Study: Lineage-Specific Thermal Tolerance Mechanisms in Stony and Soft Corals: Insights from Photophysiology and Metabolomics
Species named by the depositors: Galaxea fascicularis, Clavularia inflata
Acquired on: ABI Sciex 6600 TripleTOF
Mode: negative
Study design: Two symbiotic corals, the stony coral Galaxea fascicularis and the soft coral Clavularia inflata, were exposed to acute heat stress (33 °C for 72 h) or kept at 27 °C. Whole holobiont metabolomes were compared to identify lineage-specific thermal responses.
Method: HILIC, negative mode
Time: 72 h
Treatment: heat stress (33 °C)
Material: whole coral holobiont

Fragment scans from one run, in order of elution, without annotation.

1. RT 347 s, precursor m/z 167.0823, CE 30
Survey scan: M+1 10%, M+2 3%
120.9434 100

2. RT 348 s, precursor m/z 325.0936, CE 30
59.0121 12
149.0712 52
317.0379 29
317.0507 100

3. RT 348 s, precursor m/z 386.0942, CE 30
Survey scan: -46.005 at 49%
61.9892 100

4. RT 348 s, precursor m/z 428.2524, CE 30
129.0647 5
145.1012 41
342.2512 36
428.2491 100

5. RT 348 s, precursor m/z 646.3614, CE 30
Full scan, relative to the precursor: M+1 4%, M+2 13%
572.3431 19
602.3547 100
610.8543 10
616.3500 30
646.3602 36

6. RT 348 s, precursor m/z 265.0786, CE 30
59.0154 12
96.9599 100
147.0590 16

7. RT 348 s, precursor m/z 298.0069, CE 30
96.9621 40
114.0230 100
149.0167 33

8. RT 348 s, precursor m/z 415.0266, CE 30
59.0180 3
61.9904 13
262.9568 15
317.0573 100
317.1185 5

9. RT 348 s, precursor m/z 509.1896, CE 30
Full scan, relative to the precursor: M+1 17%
131.0508 47
149.0741 10
243.0903 38
243.1092 83
265.0802 100
265.1407 13
509.1898 74

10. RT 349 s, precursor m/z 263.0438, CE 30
222.9873 100

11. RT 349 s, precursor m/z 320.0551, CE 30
82.9601 9
154.9933 1
155.9823 5
226.0098 7
228.0051 27
228.0253 5
320.0557 100

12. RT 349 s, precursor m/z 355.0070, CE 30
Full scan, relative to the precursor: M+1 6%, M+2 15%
122.9769 100
182.9990 61

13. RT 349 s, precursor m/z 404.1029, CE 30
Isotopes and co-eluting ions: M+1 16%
61.9884 100

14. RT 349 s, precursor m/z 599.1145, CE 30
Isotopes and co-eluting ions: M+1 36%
317.0571 100

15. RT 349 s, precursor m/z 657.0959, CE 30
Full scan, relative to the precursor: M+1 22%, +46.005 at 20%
317.0515 100
657.0983 76

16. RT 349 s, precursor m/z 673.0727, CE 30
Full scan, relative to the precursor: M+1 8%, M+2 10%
317.0515 100
317.0696 13
673.0792 67

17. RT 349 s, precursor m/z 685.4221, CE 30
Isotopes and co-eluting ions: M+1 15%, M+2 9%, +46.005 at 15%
641.3960 24
685.4235 100

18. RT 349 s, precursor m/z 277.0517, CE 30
46.9964 25
128.0394 83
148.0452 100
153.0671 68
167.0854 94
240.9130 28
258.9080 29

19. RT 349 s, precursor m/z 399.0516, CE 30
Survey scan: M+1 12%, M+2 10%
61.9901 3
183.0085 7
220.9530 10
225.0011 3
246.9769 9
317.0529 100
339.0300 11

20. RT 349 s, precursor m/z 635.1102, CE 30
317.0479 100

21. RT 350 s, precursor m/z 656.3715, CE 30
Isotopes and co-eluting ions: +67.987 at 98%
612.2726 24
638.3663 100

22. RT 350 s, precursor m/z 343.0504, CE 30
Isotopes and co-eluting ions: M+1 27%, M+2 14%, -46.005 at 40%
59.0137 29
61.9879 15
225.0075 57
266.0237 100

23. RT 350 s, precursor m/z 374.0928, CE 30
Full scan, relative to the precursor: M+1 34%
61.9870 100
61.9973 25

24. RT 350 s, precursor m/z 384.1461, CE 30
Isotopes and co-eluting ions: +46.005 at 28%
127.0489 75
145.0674 100
238.0860 77
241.0905 52

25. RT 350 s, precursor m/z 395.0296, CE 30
59.0151 34
225.0055 100
312.9084 39
377.0262 43

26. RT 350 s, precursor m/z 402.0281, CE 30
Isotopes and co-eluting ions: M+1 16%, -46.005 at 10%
59.0132 5
61.9887 4
317.0522 100

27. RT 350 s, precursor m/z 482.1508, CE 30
158.0421 100

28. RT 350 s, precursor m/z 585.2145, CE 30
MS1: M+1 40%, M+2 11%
149.0702 10
167.0785 6
243.0969 100

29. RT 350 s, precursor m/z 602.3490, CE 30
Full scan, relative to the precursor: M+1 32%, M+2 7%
456.2417 1
542.3445 1
572.3160 2
572.3376 13
584.3525 3
602.3474 100

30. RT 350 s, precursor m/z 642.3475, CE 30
527.3159 19
527.7252 19
528.3104 5
528.9154 19
529.8550 33
530.2653 23
530.6709 14
530.6845 5
531.0986 37
531.5069 23
532.3306 14
532.4649 19
532.7402 9
533.1542 14
533.5729 37
533.9785 33
534.4080 30
534.8314 19
535.0992 14
535.2437 9
535.5391 42
624.3369 30
642.3469 100

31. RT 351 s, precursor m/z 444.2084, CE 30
96.0076 42
114.0243 45
130.0872 36
131.0493 12
145.0944 26
211.0349 100
214.1540 70
400.2493 64
400.2731 85

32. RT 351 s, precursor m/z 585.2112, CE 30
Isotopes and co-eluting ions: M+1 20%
149.0718 8
243.0976 100

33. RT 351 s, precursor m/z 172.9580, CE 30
76.9720 19
136.9374 100

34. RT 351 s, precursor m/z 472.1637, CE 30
128.0322 20
130.0498 65
160.0588 11
341.0971 100
454.2370 38

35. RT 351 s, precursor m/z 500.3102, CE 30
158.0444 100
500.3157 15

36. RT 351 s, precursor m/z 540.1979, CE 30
171.0741 5
198.0858 100

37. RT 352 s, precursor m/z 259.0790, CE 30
59.0137 35
61.9879 36
130.0898 91
214.9184 100

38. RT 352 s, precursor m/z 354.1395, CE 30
162.0780 100

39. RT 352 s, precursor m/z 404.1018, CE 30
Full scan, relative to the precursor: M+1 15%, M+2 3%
61.9885 100

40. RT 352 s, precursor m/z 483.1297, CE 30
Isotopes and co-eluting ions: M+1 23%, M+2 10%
118.0572 7
141.0156 73
243.0456 29
243.0981 14
341.1068 100
400.8634 84
